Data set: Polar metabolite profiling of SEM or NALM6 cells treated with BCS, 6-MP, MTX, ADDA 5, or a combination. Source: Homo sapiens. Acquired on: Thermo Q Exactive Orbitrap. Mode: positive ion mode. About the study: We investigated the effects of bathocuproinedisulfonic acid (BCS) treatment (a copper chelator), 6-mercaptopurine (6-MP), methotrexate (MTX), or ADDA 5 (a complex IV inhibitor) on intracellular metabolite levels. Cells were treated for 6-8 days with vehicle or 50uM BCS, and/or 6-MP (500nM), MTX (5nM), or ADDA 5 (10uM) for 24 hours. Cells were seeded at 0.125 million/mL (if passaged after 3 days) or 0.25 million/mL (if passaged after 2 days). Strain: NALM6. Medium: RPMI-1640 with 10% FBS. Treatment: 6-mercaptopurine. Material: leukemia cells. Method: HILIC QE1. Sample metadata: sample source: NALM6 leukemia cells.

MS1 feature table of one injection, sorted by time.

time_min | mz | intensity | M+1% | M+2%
14.02 | 439.223 | 4.7e4 | - | -
14.02 | 123.091 | 4.7e4 | - | -
14.02 | 117.113 | 4.5e4 | - | -
14.02 | 96.081 | 4.5e4 | - | -
14.02 | 190.061 | 4.3e4 | - | -
14.02 | 548.227 | 4.3e4 | - | -
14.02 | 100.075 | 4.1e4 | - | -
14.02 | 121.076 | 4.0e4 | - | -
14.02 | 145.170 | 4.0e4 | - | -
14.02 | 260.185 | 4.0e4 | - | -
14.02 | 132.102 | 4.0e4 | - | -
14.02 | 193.143 | 4.0e4 | - | -
14.02 | 182.009 | 4.0e4 | - | -
14.02 | 170.044 | 3.8e4 | - | -
14.02 | 163.075 | 3.8e4 | - | -
14.02 | 191.113 | 3.7e4 | - | -
14.02 | 200.164 | 3.7e4 | - | -
14.02 | 267.083 | 3.6e4 | - | -
14.02 | 97.039 | 3.4e4 | - | -
14.02 | 159.168 | 3.4e4 | - | -
14.02 | 248.123 | 3.2e4 | - | -
14.02 | 421.334 | 3.2e4 | - | -
14.02 | 181.089 | 3.1e4 | - | -
14.02 | 179.027 | 3.0e4 | - | -
14.02 | 231.097 | 3.0e4 | - | -
14.02 | 483.991 | 3.0e4 | - | -
14.02 | 242.065 | 3.0e4 | - | -
14.02 | 160.133 | 3.0e4 | - | -
14.02 | 158.986 | 3.0e4 | - | -
14.02 | 192.138 | 3.0e4 | - | -
14.02 | 292.982 | 2.9e4 | - | -
14.02 | 172.116 | 2.9e4 | - | -
14.02 | 237.169 | 2.7e4 | - | -
14.02 | 277.199 | 2.5e4 | - | -
14.05 | 175.125 | 1.7e5 | - | -
14.05 | 428.036 | 7.2e4 | - | -
14.05 | 175.180 | 6.7e4 | - | -
14.05 | 179.090 | 6.0e4 | - | -
14.05 | 175.131 | 5.2e4 | - | -
14.05 | 114.102 | 4.4e4 | - | -
14.05 | 502.242 | 3.2e4 | - | -
14.05 | 140.107 | 2.8e4 | - | -
14.05 | 235.056 | 2.6e4 | - | -
14.05 | 169.085 | 2.6e4 | - | -
14.08 | 99.079 | 7.1e5 | 3 | -
14.08 | 125.084 | 4.1e5 | - | -
14.08 | 85.039 | 1.7e5 | - | -
14.08 | 124.094 | 6.9e4 | - | -
14.08 | 229.091 | 5.9e4 | - | -
14.08 | 111.066 | 5.5e4 | - | -
14.08 | 175.104 | 4.7e4 | - | -
14.08 | 195.135 | 4.5e4 | - | -
14.08 | 278.120 | 4.3e4 | - | -
14.08 | 114.110 | 3.8e4 | - | -
14.08 | 113.963 | 3.5e4 | - | -
14.08 | 149.082 | 3.2e4 | - | -
14.08 | 268.103 | 3.1e4 | - | -
14.10 | 83.060 | 4.8e5 | - | -
14.10 | 88.112 | 6.5e4 | - | -
14.10 | 126.066 | 5.6e4 | - | -
14.10 | 112.087 | 4.3e4 | - | -
14.10 | 98.096 | 4.2e4 | - | -
14.10 | 180.109 | 3.7e4 | - | -
14.10 | 143.045 | 3.5e4 | - | -
14.10 | 190.034 | 2.8e4 | - | -
14.13 | 124.082 | 2.7e5 | - | -
14.13 | 124.049 | 6.3e4 | - | -
14.13 | 722.508 | 5.2e4 | - | -
14.13 | 485.219 | 3.1e4 | - | -
14.16 | 124.093 | 1.3e5 | - | -
14.19 | 100.063 | 3.8e5 | - | -
14.19 | 72.068 | 1.2e5 | - | -
14.19 | 137.082 | 3.1e4 | - | -
14.21 | 456.231 | 3.4e4 | - | -
14.21 | 273.167 | 3.3e4 | - | -
14.21 | 484.253 | 2.7e4 | - | -
14.21 | 421.334 | 2.7e4 | - | -
14.24 | 119.085 | 2.2e5 | - | -
14.24 | 112.112 | 1.0e5 | - | -
14.24 | 129.138 | 9.8e4 | - | -
14.24 | 118.079 | 9.0e4 | - | -
14.24 | 338.156 | 7.0e4 | - | -
14.24 | 173.092 | 6.1e4 | - | -
14.24 | 508.002 | 5.6e4 | - | -
14.24 | 152.056 | 4.8e4 | - | -
14.24 | 110.071 | 4.1e4 | - | -
14.24 | 249.108 | 3.9e4 | - | -
14.24 | 445.382 | 3.8e4 | - | -
14.24 | 182.044 | 3.2e4 | - | -
14.24 | 338.341 | 3.1e4 | - | -
14.24 | 548.227 | 2.9e4 | - | -
14.24 | 225.196 | 2.8e4 | - | -
14.24 | 178.035 | 2.7e4 | - | -
14.24 | 224.055 | 2.6e4 | - | -
14.27 | 525.280 | 5.3e4 | - | -
14.27 | 352.320 | 5.2e4 | - | -
14.27 | 445.176 | 4.1e4 | - | -
14.27 | 201.123 | 3.9e4 | - | -
14.27 | 140.045 | 3.6e4 | - | -
14.27 | 371.170 | 3.0e4 | - | -
